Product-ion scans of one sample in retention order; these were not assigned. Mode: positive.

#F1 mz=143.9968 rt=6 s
84.9598 [100]
122.0191 [27]
120.0236 [23]
102.9703 [15]
97.0076 [9]
120.9806 [8]
102.9481 [6]
121.9662 [4]

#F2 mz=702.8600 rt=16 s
226.9515 [100]
158.9641 [58]
90.9766 [52]
362.9263 [12]
294.9398 [4]

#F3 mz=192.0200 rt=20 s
174.0137 [100]
62.9821 [88]
174.9975 [60]
147.0030 [18]
84.9598 [12]
148.9644 [12]
173.0294 [5]
161.0119 [5]
146.0185 [4]
110.0714 [3]
74.0602 [3]
179.0229 [3]
135.0027 [3]
113.0789 [3]
77.0585 [3]

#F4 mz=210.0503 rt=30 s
210.0500 [100]
110.0605 [12]
182.0817 [6]
182.0676 [6]
121.0656 [5]
101.0598 [5]
84.0810 [5]
55.0549 [5]
152.0709 [4]
70.0657 [4]
110.0714 [4]
72.0810 [4]
162.8075 [3]
136.0763 [3]

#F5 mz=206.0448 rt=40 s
206.0444 [100]
107.0491 [7]

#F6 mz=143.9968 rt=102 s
84.9598 [100]
122.0192 [26]
120.0235 [25]
102.9703 [22]
97.0076 [9]
120.9810 [6]
121.9661 [3]

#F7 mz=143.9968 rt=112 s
84.9598 [100]
122.0191 [30]
120.0235 [24]
102.9704 [18]
97.0075 [7]
120.9810 [6]

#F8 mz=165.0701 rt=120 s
165.0700 [100]
120.0806 [55]
142.9669 [54]

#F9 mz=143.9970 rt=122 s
84.9598 [100]
122.0191 [35]
120.0235 [21]
102.9703 [16]
86.0965 [7]
120.9809 [6]
97.0077 [6]
121.9661 [3]
120.9651 [2]

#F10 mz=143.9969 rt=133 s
84.9598 [100]
122.0191 [46]
120.0235 [36]
102.9703 [18]
97.0076 [14]
86.0965 [9]
120.9805 [8]
121.9662 [6]
72.0811 [3]
102.0131 [3]
78.9973 [3]

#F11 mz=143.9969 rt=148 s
84.9598 [100]
122.0192 [52]
120.0236 [44]
86.0965 [26]
102.9701 [17]
97.0076 [12]
121.9661 [9]
120.9806 [3]
87.0998 [2]

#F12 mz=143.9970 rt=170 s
84.9599 [100]
122.0192 [53]
120.0236 [49]
102.9704 [18]
97.0079 [15]
121.9661 [10]
86.0966 [6]
120.9812 [6]
78.9973 [3]
60.9582 [3]
62.9295 [2]
56.9653 [2]
102.0133 [2]
103.0546 [2]

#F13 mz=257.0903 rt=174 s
257.0874 [100]
140.0680 [18]
186.1033 [16]
86.0969 [3]
214.0981 [3]
210.9212 [3]
169.0068 [3]
71.9833 [3]

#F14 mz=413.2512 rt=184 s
413.2518 [100]
86.0967 [11]
315.2331 [9]
70.0653 [7]
384.8428 [7]
69.9171 [6]
72.0813 [6]
107.0848 [6]
52.8948 [5]
96.9423 [5]

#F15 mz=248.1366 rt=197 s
248.1369 [100]
178.0587 [28]
120.0806 [2]
147.1181 [1]
102.0681 [1]
79.0269 [1]
179.0631 [1]
119.9975 [1]
161.9348 [1]
131.1274 [1]
79.0840 [1]

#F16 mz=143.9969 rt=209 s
84.9597 [100]
122.0191 [74]
120.0235 [64]
121.9661 [26]
97.0077 [23]
102.9702 [14]
60.9581 [12]
62.9294 [4]
103.0541 [3]
56.9652 [3]
120.9807 [3]
78.9969 [2]
79.0180 [2]
102.0128 [2]
104.0085 [2]
103.9554 [2]

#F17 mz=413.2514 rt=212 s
413.2497 [100]
177.0540 [25]
147.0439 [13]
86.0966 [9]
145.0283 [9]
267.1714 [8]
361.6774 [8]
74.8840 [5]

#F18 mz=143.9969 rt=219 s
84.9597 [100]
122.0191 [74]
120.0235 [44]
121.9660 [24]
97.0073 [21]
102.9703 [19]
103.0540 [8]
79.0178 [4]
78.9974 [4]
60.9580 [3]
102.0128 [3]
116.0020 [3]
71.9519 [2]
117.0699 [2]

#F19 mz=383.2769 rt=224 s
383.2764 [100]
298.8674 [7]
172.1014 [7]
213.9821 [7]
135.8282 [5]
139.1289 [5]

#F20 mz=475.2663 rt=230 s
122.0711 [100]
475.2659 [71]
249.1344 [28]
201.7937 [5]
58.0019 [4]

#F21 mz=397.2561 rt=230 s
397.2562 [100]
272.1275 [10]
112.0134 [3]
186.8588 [3]
59.9159 [2]
63.9376 [2]

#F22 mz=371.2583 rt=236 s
353.2477 [100]
371.2605 [72]
335.2369 [22]
159.1168 [21]
157.1018 [19]
95.0856 [18]
225.1636 [12]
354.2504 [12]
199.1483 [12]
211.1486 [11]
185.1328 [11]
145.1016 [7]
301.1574 [7]
197.1322 [7]
119.0856 [6]
147.1164 [6]
81.0701 [6]
107.0855 [6]

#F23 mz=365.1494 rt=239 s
319.1173 [100]
301.1063 [37]
342.1350 [30]
324.1226 [18]
231.0286 [11]
342.0962 [8]
320.1205 [8]
272.0171 [7]
249.0397 [5]
238.9839 [4]
343.1350 [3]
213.0197 [3]
302.1106 [2]

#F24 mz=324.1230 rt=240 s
319.1173 [100]
301.1063 [43]
231.0285 [19]
249.0392 [11]
213.0193 [7]
320.1214 [6]
324.1222 [5]
56.9653 [3]

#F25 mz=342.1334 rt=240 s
319.1174 [100]
301.1060 [39]
254.0685 [26]
342.1351 [26]
324.1245 [7]
231.0286 [6]
236.0589 [5]
193.8821 [4]
320.1202 [3]
71.0791 [2]

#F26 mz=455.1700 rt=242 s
142.9383 [100]
455.1740 [13]
64.9779 [12]
335.2211 [11]
297.1729 [6]
316.9468 [6]
53.0073 [4]

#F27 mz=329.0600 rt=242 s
80.9480 [100]
260.0617 [16]
237.0450 [15]
235.0506 [13]
258.0662 [9]
217.0569 [3]
297.9148 [2]
64.9781 [2]
203.2423 [2]

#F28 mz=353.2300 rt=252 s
232.1220 [100]
353.2275 [66]
250.1325 [43]
214.1116 [18]
157.1016 [4]
183.1167 [3]
255.1359 [3]
233.1257 [3]
81.0700 [3]
335.2375 [3]
89.9379 [2]

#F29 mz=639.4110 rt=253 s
371.2582 [100]
232.1220 [50]
275.1275 [28]
439.2591 [22]
389.2687 [21]
353.2473 [19]
250.1325 [15]
214.1114 [11]
372.2613 [10]
414.2641 [9]
257.1170 [8]
396.2529 [6]
293.1376 [4]
457.2698 [4]
233.1255 [3]
440.2631 [3]
354.2497 [2]

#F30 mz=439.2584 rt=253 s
232.1219 [100]
371.2580 [99]
275.1273 [37]
250.1323 [32]
389.2683 [20]
214.1112 [18]
353.2467 [17]
372.2616 [11]
257.1169 [8]
293.1376 [7]
233.1253 [5]
414.2632 [5]
439.2599 [4]
396.2533 [3]
71.0858 [3]
390.2713 [3]
196.0985 [3]
276.1317 [2]

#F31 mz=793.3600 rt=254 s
181.0007 [100]
199.0114 [89]
321.1208 [38]
339.1322 [13]
461.2414 [6]
217.0228 [2]

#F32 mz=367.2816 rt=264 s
367.2814 [100]
196.2341 [2]
62.9044 [2]

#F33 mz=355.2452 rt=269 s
159.1168 [100]
161.1325 [63]
147.1167 [63]
81.0701 [49]
95.0855 [49]
213.1638 [43]
145.1012 [41]
173.1323 [39]
133.1012 [39]
105.0700 [38]
199.1481 [38]
121.1011 [36]
107.0856 [34]
119.0856 [32]
135.1169 [31]
109.1013 [29]
337.2518 [29]
185.1325 [28]

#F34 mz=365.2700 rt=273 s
365.2664 [100]
333.2063 [23]
324.2015 [20]
315.1954 [19]
333.7083 [16]
342.2113 [15]
306.1878 [5]
324.7010 [5]
81.0700 [5]
232.1216 [4]
154.9172 [4]
64.9655 [3]
71.0864 [3]
51.9174 [3]
55.9714 [3]

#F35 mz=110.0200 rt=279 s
87.0041 [100]
67.0545 [12]
96.0093 [10]
77.9990 [9]
72.9374 [5]
81.0700 [5]
88.0041 [2]

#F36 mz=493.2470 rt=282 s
465.2521 [100]
447.2395 [44]
429.2284 [10]
411.2242 [8]
432.7546 [7]
417.8039 [6]
231.0363 [6]

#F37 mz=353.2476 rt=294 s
353.2496 [100]
335.2369 [23]
157.1012 [18]
159.1167 [16]
95.0857 [11]
211.1479 [9]
81.0701 [8]
145.1015 [8]
133.1017 [8]
171.1172 [8]
317.2274 [8]
107.0858 [8]
197.1330 [8]
185.1331 [7]
105.0703 [7]
147.1169 [7]
199.1486 [7]
225.1654 [7]

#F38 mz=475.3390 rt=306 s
475.3395 [100]
82.9449 [11]
398.0263 [3]
410.4528 [2]
432.3568 [2]
113.0530 [2]
71.9846 [2]

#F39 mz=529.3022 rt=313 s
404.2169 [100]
180.1019 [85]
303.1699 [25]
405.2221 [21]
334.1391 [9]
404.1671 [8]
447.2167 [7]
411.1985 [7]
203.0820 [6]
163.1933 [5]
221.0905 [5]
149.8797 [5]
105.9361 [4]
71.0569 [4]
51.9589 [3]

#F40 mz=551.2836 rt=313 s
202.0836 [100]
325.1517 [39]
146.0576 [13]
203.0874 [4]
540.3093 [3]
195.0641 [3]
323.8346 [3]
210.2515 [3]

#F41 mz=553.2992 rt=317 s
202.0838 [100]
148.0733 [28]
327.1675 [26]
302.7471 [4]
203.0871 [4]
337.2736 [4]
384.7646 [4]
179.9429 [4]
356.7621 [4]

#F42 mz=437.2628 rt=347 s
437.2627 [100]
356.3893 [3]
407.3163 [3]
401.6739 [3]
378.3182 [3]
207.2418 [2]
55.9996 [2]
53.8934 [2]

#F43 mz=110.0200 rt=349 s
87.0041 [100]
77.9988 [10]
96.0093 [8]
67.0546 [6]
88.0044 [3]
72.9373 [3]
69.0449 [3]

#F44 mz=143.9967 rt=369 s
121.9661 [100]
84.9598 [39]
79.0180 [28]
122.0191 [27]
62.9294 [18]
88.0233 [16]
103.9556 [12]
60.9582 [8]
70.0130 [8]
120.0237 [7]
102.9702 [4]
120.9651 [4]
56.9653 [3]

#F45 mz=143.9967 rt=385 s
121.9660 [100]
79.0180 [35]
84.9598 [32]
122.0191 [25]
88.0231 [20]
62.9294 [19]
60.9580 [11]
120.9648 [9]
70.0129 [8]
103.9555 [8]
56.9653 [4]
120.0234 [4]
102.9702 [2]
97.0076 [2]

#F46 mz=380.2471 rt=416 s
339.2204 [100]
321.2098 [46]
357.2319 [44]
123.0439 [22]
340.2235 [6]
358.2357 [5]
339.1810 [4]
361.2707 [4]
125.0763 [3]
205.1755 [3]

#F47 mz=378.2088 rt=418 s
337.1820 [100]
355.1928 [39]
335.1678 [37]
338.1855 [10]
333.1527 [5]
356.1970 [4]
336.1703 [3]
353.1749 [3]
378.2086 [3]

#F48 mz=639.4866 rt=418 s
339.2209 [100]
357.2312 [56]
321.2086 [45]
370.9779 [6]
457.1599 [5]
96.9596 [5]
75.9670 [5]
54.0797 [5]

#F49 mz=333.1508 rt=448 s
333.1507 [100]
331.1371 [12]
72.9374 [5]
127.0382 [3]
319.0472 [3]

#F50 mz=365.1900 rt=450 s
301.1457 [100]
319.1561 [56]
281.1203 [23]
299.1299 [21]
279.1029 [7]
283.1326 [6]
302.1482 [6]
80.8830 [4]

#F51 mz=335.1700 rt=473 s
335.1665 [100]
333.1517 [38]
331.1365 [12]
72.9373 [7]
90.9478 [6]
283.1143 [4]
243.0690 [4]
84.1174 [3]

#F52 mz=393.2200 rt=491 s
329.1778 [100]
347.1895 [56]
311.1662 [34]
309.1488 [34]
327.1618 [25]
307.1356 [11]

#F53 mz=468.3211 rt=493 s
468.3224 [100]
319.2613 [23]
393.2471 [5]
341.8734 [5]
157.1747 [4]
76.9317 [4]
355.2817 [4]
196.1070 [4]

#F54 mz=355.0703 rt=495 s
91.0574 [100]
285.0095 [48]
73.0471 [31]
95.0159 [29]
355.0703 [27]
131.0888 [20]
61.0109 [20]
117.0731 [19]
93.0368 [19]
79.0214 [12]
331.3024 [9]
75.0264 [8]
77.0057 [6]
337.4185 [5]
348.0709 [5]

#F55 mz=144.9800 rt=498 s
121.9662 [100]
62.9295 [18]
103.9556 [12]
144.9821 [4]
120.9651 [3]

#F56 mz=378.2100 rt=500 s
337.1818 [100]
355.1931 [64]
335.1664 [49]
333.1511 [11]
338.1852 [11]
356.1959 [11]
353.1768 [9]
336.1699 [8]
72.9374 [5]
70.9582 [4]
331.1362 [3]
237.0582 [3]
123.9757 [3]

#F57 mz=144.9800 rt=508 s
121.9661 [100]
62.9295 [20]
103.9555 [13]
144.9821 [5]

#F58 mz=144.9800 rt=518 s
121.9661 [100]
62.9294 [20]
103.9555 [13]
144.9821 [4]

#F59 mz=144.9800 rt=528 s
121.9661 [100]
62.9294 [19]
103.9555 [12]
144.9823 [4]
120.9648 [2]

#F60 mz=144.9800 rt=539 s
121.9661 [100]
62.9295 [21]
103.9556 [13]
144.9823 [5]
120.9651 [4]

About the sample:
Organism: Rattus
Acquired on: Q Exactive
Preparation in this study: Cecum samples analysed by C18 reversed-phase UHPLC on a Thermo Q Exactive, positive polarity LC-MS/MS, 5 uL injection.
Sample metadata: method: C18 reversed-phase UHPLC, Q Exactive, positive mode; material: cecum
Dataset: SEED - Rat Cecum
